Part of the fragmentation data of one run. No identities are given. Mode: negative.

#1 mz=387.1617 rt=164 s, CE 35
Top (50-100%): 91.936 141.153 165.040 230.944

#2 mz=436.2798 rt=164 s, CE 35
Mid (4-15%): 70.942 78.905 172.133 194.122 323.257 372.289 392.359 436.282 | Top (50-100%): 295.226 419.351

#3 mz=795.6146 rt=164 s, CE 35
Mid (4-15%): 171.102 278.146 703.472 | High (15-50%): 112.985 279.231 311.221 591.457 659.449 780.832 | Top (50-100%): 419.351

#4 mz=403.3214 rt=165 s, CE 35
High (15-50%): 163.124 194.806 338.401 | Top (50-100%): 403.320

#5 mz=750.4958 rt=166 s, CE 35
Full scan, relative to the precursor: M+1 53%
Mid (4-15%): 171.102 211.133 329.232 | High (15-50%): 293.211 | Top (50-100%): 253.216 311.221 565.445

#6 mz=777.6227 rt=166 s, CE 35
Mid (4-15%): 211.063 279.231 280.235 311.221 312.223 591.459 699.506 717.517 | High (15-50%): 592.464 | Top (50-100%): 331.262

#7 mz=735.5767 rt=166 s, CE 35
Mid (4-15%): 115.931 140.887 234.002 281.248 328.401 391.821 392.063 397.334 401.070 | Top (50-100%): 331.262

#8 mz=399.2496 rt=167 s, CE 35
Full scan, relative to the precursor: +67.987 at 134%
Mid (4-15%): 258.821 264.331 269.896 274.116 277.293 293.989 353.082 353.304 | High (15-50%): 399.249 | Top (50-100%): 331.263

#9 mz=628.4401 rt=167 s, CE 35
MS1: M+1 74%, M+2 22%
Mid (4-15%): 171.102 293.211 294.214 345.228 346.230 | High (15-50%): 279.232 280.235 311.221 312.225 | Top (50-100%): 592.465

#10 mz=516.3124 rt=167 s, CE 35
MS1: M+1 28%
Top (50-100%): 331.263

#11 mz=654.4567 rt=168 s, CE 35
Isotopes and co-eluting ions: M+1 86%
High (15-50%): 96.974 209.118 215.173 245.790 299.687 536.104 643.737 | Top (50-100%): 281.247 327.215 608.459

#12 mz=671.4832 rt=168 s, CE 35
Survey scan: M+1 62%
High (15-50%): 95.100 | Top (50-100%): 104.884 112.985 203.824 331.262 339.200 415.190 538.985 608.489

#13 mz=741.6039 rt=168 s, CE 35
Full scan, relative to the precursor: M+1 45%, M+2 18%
Mid (4-15%): 127.076 459.292 | High (15-50%): 145.086 | Top (50-100%): 281.247 409.330

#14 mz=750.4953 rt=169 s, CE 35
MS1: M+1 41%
Mid (4-15%): 171.102 211.133 326.755 461.852 644.097 683.611 | High (15-50%): 293.210 | Top (50-100%): 253.216 311.221 565.445

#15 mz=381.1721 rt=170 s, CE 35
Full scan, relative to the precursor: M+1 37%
Low (0-4%): 174.955 337.181 369.171 | Mid (4-15%): 84.938 99.925 100.933 115.920 281.247 | High (15-50%): 116.928 | Top (50-100%): 381.172

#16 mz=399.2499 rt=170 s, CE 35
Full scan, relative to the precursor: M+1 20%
Mid (4-15%): 67.477 82.210 107.813 135.505 211.530 381.336 | High (15-50%): 173.402 173.411 399.250 | Top (50-100%): 331.263

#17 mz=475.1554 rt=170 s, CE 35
Low (0-4%): 116.850 146.898 | Mid (4-15%): 71.990 162.892 181.049 220.867 457.145 | High (15-50%): 165.055 221.866 | Top (50-100%): 475.156

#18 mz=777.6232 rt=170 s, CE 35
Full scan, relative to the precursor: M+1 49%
Mid (4-15%): 375.109 489.423 643.632 | High (15-50%): 279.231 280.235 312.225 591.461 | Top (50-100%): 311.221 331.263 592.465

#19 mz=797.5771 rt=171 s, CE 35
Mid (4-15%): 112.985 209.805 281.247 309.039 360.140 510.496 593.469 600.323 | High (15-50%): 661.457 | Top (50-100%): 465.302

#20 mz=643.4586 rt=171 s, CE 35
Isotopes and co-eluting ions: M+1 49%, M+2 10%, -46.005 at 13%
High (15-50%): 79.957 171.102 209.117 598.375 608.488 626.185 | Top (50-100%): 281.248 282.251 361.204 362.207

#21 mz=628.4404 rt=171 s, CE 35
Mid (4-15%): 171.102 172.105 185.117 281.247 282.251 328.219 400.886 592.465 | Top (50-100%): 345.227 346.230

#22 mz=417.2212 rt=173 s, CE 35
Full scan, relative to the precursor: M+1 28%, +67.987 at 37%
Mid (4-15%): 65.886 357.747 373.691 | High (15-50%): 112.985 | Top (50-100%): 281.247 349.235

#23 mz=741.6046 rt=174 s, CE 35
Mid (4-15%): 109.093 192.041 314.987 | High (15-50%): 145.086 236.115 358.956 409.331 459.292 521.254 | Top (50-100%): 281.247

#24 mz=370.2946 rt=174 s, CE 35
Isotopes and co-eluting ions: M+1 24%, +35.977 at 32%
Top (50-100%): 200.845 205.079 255.160 283.305

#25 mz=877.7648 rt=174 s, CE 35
Mid (4-15%): 253.216 287.016 329.231 427.138 595.512 741.604 | High (15-50%): 311.222 331.266 623.451 | Top (50-100%): 281.247

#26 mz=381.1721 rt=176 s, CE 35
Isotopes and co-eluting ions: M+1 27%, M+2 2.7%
Low (0-4%): 369.172 | Mid (4-15%): 84.938 100.933 115.920 337.182 | High (15-50%): 99.925 116.928 | Top (50-100%): 381.172

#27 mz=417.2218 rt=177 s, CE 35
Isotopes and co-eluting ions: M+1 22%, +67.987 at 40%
High (15-50%): 112.985 | Top (50-100%): 281.247 349.235

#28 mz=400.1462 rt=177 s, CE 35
Mid (4-15%): 68.012 80.964 85.098 118.899 224.078 356.880 | High (15-50%): 99.925 135.902 364.169 | Top (50-100%): 400.146

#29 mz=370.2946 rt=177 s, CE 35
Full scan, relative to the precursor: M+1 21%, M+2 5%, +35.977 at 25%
Top (50-100%): 78.058 123.161 146.136 169.137 370.294

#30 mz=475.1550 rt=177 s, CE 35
Low (0-4%): 281.247 | Mid (4-15%): 221.866 224.252 298.787 332.295 | Top (50-100%): 429.346 475.156

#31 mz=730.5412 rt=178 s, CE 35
Mid (4-15%): 155.940 312.860 | High (15-50%): 282.252 448.292 462.288 594.381 | Top (50-100%): 184.044 281.249 552.339 684.436

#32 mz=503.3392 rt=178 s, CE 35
High (15-50%): 111.008 135.833 185.936 210.817 267.707 281.248 314.280 345.859 430.004 | Top (50-100%): 221.084

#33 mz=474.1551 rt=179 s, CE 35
Mid (4-15%): 189.183 235.140 249.986 264.840 353.732 458.228 | High (15-50%): 220.868 | Top (50-100%): 474.156

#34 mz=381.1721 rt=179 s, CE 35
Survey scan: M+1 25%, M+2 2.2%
Low (0-4%): 84.938 115.920 337.182 369.172 | Mid (4-15%): 99.925 100.933 | High (15-50%): 116.928 | Top (50-100%): 381.172

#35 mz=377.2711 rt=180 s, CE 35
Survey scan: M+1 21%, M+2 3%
Top (50-100%): 88.119 147.092 211.148 218.012 306.307 340.404

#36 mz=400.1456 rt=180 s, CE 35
Mid (4-15%): 78.931 135.902 154.873 204.892 335.262 | High (15-50%): 99.925 118.899 364.169 | Top (50-100%): 400.146

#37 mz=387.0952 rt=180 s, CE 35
High (15-50%): 63.047 105.859 242.994 321.962 | Top (50-100%): 149.009 165.040

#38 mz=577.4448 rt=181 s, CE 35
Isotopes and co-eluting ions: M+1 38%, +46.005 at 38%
High (15-50%): 279.231 281.247 295.225 311.221 533.492 539.431 | Top (50-100%): 183.138 297.206 515.481 559.470

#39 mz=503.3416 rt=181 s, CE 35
High (15-50%): 92.987 99.073 135.951 180.843 207.228 216.890 235.883 259.056 | Top (50-100%): 221.084 281.248

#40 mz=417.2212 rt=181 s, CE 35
Mid (4-15%): 85.893 112.985 263.926 317.289 349.234 | High (15-50%): 109.048 281.247 | Top (50-100%): 108.045 371.277

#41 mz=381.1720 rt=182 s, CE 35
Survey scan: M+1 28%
Low (0-4%): 84.938 115.920 337.182 369.172 | Mid (4-15%): 99.925 100.933 | High (15-50%): 116.928 | Top (50-100%): 381.172

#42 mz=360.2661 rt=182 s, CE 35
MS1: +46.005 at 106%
Top (50-100%): 63.030 75.983 98.853 103.025 126.010 317.864

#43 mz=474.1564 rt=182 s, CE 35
Mid (4-15%): 75.899 100.037 146.903 224.182 446.261 | Top (50-100%): 474.156

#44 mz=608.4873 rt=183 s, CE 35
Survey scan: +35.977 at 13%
Mid (4-15%): 137.097 201.113 209.117 325.201 | High (15-50%): 155.107 281.248 282.251 327.217 | Top (50-100%): 171.102 608.488

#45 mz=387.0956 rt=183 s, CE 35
Top (50-100%): 79.052 91.886 149.009 167.983 193.172 235.293 380.812

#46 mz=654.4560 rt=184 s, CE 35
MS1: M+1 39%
High (15-50%): 83.960 207.991 279.231 288.753 391.082 611.940 618.480 641.939 | Top (50-100%): 311.221 591.460

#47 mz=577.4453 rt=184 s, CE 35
High (15-50%): 227.201 279.232 295.227 297.206 307.263 | Top (50-100%): 281.248 311.222 515.483 539.432 559.471

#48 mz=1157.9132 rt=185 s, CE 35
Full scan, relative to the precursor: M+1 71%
Mid (4-15%): 171.102 211.133 293.210 329.232 | High (15-50%): 253.216 279.231 | Top (50-100%): 311.221 565.445 591.460

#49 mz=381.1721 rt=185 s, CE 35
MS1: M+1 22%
Mid (4-15%): 98.070 100.015 | High (15-50%): 99.925 100.933 | Top (50-100%): 116.928 381.173

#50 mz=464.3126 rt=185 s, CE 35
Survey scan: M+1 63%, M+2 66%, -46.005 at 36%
Low (0-4%): 244.276 322.858 386.224 | Mid (4-15%): 78.959 140.012 150.179 223.027 418.338 | High (15-50%): 196.037 | Top (50-100%): 464.313

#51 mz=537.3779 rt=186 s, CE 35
Mid (4-15%): 162.107 255.232 359.098 491.195 | High (15-50%): 155.071 266.965 537.377 | Top (50-100%): 72.993 255.159 281.247

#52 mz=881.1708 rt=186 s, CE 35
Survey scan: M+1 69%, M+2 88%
High (15-50%): 91.022 239.058 265.760 357.011 373.043 653.404 | Top (50-100%): 165.040 223.027 225.006 299.025

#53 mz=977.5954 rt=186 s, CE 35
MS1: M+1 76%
Mid (4-15%): 162.059 242.243 341.663 347.222 437.254 438.231 452.371 877.180 | High (15-50%): 277.180 | Top (50-100%): 655.419

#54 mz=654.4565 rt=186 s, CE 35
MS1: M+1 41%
High (15-50%): 129.137 193.057 193.971 205.111 220.806 282.205 643.319 | Top (50-100%): 91.021 165.040 593.476

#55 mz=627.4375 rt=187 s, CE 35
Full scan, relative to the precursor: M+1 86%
Mid (4-15%): 171.102 211.133 312.225 329.232 | High (15-50%): 279.232 281.248 293.211 591.461 | Top (50-100%): 311.222 593.476

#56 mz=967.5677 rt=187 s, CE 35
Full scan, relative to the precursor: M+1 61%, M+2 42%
Mid (4-15%): 206.255 240.850 277.179 483.168 525.657 593.479 | High (15-50%): 221.154 419.517 709.430 | Top (50-100%): 655.419

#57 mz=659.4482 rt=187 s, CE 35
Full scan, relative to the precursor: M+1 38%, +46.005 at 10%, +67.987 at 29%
Mid (4-15%): 193.084 233.115 329.232 | High (15-50%): 139.112 171.102 293.211 | Top (50-100%): 281.247 311.221 593.477 615.457

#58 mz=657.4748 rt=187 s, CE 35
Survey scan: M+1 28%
High (15-50%): 105.969 180.858 190.871 269.281 279.232 600.632 | Top (50-100%): 91.021 281.247 375.216 657.474

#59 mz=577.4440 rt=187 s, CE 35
High (15-50%): 279.232 295.264 297.205 297.242 311.222 515.481 533.494 | Top (50-100%): 281.248 539.430 559.471

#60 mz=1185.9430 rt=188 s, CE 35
Mid (4-15%): 171.102 211.133 312.223 329.231 | High (15-50%): 279.231 281.247 293.211 593.475 | Top (50-100%): 311.221 591.460

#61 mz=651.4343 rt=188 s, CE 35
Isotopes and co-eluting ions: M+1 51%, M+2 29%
Mid (4-15%): 171.102 279.232 293.210 335.222 369.226 594.401 | High (15-50%): 281.247 311.221 615.460 | Top (50-100%): 651.432

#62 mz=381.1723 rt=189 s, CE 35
High (15-50%): 116.928 185.934 293.815 | Top (50-100%): 381.173

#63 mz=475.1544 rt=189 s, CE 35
High (15-50%): 79.085 106.973 138.826 157.992 322.658 368.845 | Top (50-100%): 475.155

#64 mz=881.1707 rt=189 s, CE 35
High (15-50%): 149.009 165.040 239.059 274.146 323.049 357.012 373.044 | Top (50-100%): 223.027 225.006 299.025

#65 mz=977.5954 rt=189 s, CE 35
Mid (4-15%): 132.166 177.790 364.854 383.355 528.665 581.816 | High (15-50%): 277.179 403.776 962.416 | Top (50-100%): 655.419

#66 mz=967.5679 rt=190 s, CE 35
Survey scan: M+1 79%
High (15-50%): 108.989 112.982 117.011 258.081 269.020 372.944 515.768 548.394 566.046 | Top (50-100%): 655.420

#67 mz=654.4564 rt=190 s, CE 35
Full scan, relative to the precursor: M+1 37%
High (15-50%): 78.096 121.154 155.075 281.247 322.923 506.159 | Top (50-100%): 279.232 311.222 591.460

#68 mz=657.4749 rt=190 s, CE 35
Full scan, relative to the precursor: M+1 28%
Top (50-100%): 165.040 181.967 206.244 224.197 279.232 281.248 295.825 344.658 609.752 657.472

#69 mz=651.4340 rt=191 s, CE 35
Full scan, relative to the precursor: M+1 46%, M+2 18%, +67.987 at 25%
Mid (4-15%): 171.102 279.231 293.211 320.788 323.184 369.227 615.460 | High (15-50%): 281.247 311.221 | Top (50-100%): 651.433

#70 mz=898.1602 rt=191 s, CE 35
High (15-50%): 103.902 110.032 | Top (50-100%): 177.825 184.796 213.089 301.705 311.221 333.972 538.181 565.446

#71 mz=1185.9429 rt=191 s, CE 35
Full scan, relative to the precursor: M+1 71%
Mid (4-15%): 171.102 211.132 329.231 592.465 | High (15-50%): 279.231 281.247 293.210 593.476 | Top (50-100%): 311.221 591.460

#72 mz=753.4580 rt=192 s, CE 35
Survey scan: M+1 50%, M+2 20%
High (15-50%): 115.920 | Top (50-100%): 100.933 158.975

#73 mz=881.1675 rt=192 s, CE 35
High (15-50%): 99.954 104.885 107.946 109.053 109.059 | Top (50-100%): 281.247 474.503

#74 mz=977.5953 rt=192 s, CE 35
Top (50-100%): 185.094 193.994 227.845 289.357 333.034 354.677 376.441 655.415 719.208 959.316

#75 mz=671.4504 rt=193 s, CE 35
Top (50-100%): 115.844 169.065 268.157 281.248 323.078 382.021 415.493 492.687 561.655 651.915

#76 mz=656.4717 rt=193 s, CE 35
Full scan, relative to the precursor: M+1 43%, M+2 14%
Top (50-100%): 85.077 161.851 193.128 255.042 281.247 283.070 295.081 325.862 374.730 593.477

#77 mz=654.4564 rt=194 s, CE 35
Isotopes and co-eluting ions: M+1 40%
High (15-50%): 555.709 618.476 | Top (50-100%): 281.247

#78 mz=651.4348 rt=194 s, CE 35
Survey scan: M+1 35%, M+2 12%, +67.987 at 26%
Mid (4-15%): 279.234 293.210 323.184 456.761 465.868 632.927 | High (15-50%): 281.247 311.221 369.227 | Top (50-100%): 651.433

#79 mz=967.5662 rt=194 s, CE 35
Top (50-100%): 125.036 194.808 329.354 417.959 460.086 468.374 530.497 658.061 715.626 806.250

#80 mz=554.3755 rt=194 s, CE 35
High (15-50%): 84.965 254.103 293.212 383.163 409.975 464.836 | Top (50-100%): 241.216 242.220 311.222 312.225

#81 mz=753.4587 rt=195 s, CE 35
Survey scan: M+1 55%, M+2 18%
High (15-50%): 115.920 | Top (50-100%): 100.933 158.975

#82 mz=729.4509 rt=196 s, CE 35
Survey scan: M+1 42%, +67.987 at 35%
Mid (4-15%): 139.113 211.134 233.116 | High (15-50%): 112.986 293.213 593.480 | Top (50-100%): 281.249 311.224 615.463 661.469

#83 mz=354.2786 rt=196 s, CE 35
Mid (4-15%): 103.912 115.953 164.067 244.028 249.983 286.699 | Top (50-100%): 354.279

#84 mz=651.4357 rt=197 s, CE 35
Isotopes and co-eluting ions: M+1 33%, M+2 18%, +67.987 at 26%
Mid (4-15%): 293.211 323.185 329.232 339.206 369.225 605.441 615.459 | High (15-50%): 281.247 311.221 | Top (50-100%): 651.434

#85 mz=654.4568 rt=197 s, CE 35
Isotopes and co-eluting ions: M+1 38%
High (15-50%): 98.024 226.235 404.989 420.311 465.167 540.849 618.477 | Top (50-100%): 281.247

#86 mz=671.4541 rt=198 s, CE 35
Top (50-100%): 161.176 168.053 277.071 447.722 465.105

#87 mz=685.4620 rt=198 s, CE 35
Mid (4-15%): 426.021 455.913 | High (15-50%): 281.247 290.183 311.222 506.320 507.318 589.459 639.410 | Top (50-100%): 649.520

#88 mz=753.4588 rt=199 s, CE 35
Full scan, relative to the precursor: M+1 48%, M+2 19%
Top (50-100%): 100.933 115.920 158.975

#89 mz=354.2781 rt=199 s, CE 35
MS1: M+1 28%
Low (0-4%): 93.083 150.843 220.970 245.130 318.006 326.713 | Mid (4-15%): 157.052 | Top (50-100%): 354.279

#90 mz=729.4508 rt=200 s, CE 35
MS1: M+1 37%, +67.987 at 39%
Mid (4-15%): 283.265 349.237 | High (15-50%): 233.116 293.213 593.481 | Top (50-100%): 112.986 281.249 311.223 615.462 661.468

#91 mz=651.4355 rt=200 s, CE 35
Mid (4-15%): 209.117 326.232 339.206 386.289 387.292 | High (15-50%): 281.247 311.221 323.185 | Top (50-100%): 591.480 651.435

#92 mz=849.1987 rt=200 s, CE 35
High (15-50%): 163.795 239.059 268.187 378.691 514.588 615.499 769.194 806.987 | Top (50-100%): 165.040 223.027

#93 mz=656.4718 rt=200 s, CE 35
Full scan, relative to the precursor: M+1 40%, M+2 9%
High (15-50%): 83.055 206.149 234.040 281.247 281.727 340.256 351.722 | Top (50-100%): 311.221 593.478 620.495

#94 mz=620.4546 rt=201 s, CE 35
High (15-50%): 281.248 294.214 308.266 311.221 | Top (50-100%): 279.232 280.235 293.211 339.253 340.256 574.454

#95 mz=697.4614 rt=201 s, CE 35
High (15-50%): 124.023 403.979 470.755 580.815 669.988 697.460 | Top (50-100%): 431.202 651.535

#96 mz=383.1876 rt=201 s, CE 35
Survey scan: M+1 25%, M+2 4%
Low (0-4%): 115.920 353.177 371.188 | Mid (4-15%): 84.938 99.925 100.933 339.198 | High (15-50%): 116.928 | Top (50-100%): 383.188

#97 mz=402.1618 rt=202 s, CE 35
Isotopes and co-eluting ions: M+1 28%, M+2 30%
Mid (4-15%): 119.907 123.065 135.902 153.886 | High (15-50%): 99.925 118.899 366.185 | Top (50-100%): 402.162

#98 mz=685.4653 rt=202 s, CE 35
High (15-50%): 107.879 154.870 167.106 242.942 316.022 | Top (50-100%): 281.247 309.277 413.221 507.318 639.458

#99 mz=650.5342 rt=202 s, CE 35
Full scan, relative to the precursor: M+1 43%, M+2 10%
Mid (4-15%): 185.118 210.121 291.195 292.199 | High (15-50%): 209.117 326.232 327.236 386.290 387.293 | Top (50-100%): 591.480

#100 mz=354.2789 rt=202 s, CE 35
Mid (4-15%): 202.112 231.052 249.982 261.941 | High (15-50%): 157.052 | Top (50-100%): 354.279

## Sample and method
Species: Homo sapiens
Mass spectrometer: Obitrap ID-X Tribrid
Study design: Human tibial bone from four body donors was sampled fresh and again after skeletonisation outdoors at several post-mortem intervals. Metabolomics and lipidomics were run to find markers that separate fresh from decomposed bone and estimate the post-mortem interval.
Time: 872 days post-mortem
Decomposition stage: Skeletonised
Material: tibial bone
Clinical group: deceased body donor
Method: HILIC, negative ESI, metabolomics
Data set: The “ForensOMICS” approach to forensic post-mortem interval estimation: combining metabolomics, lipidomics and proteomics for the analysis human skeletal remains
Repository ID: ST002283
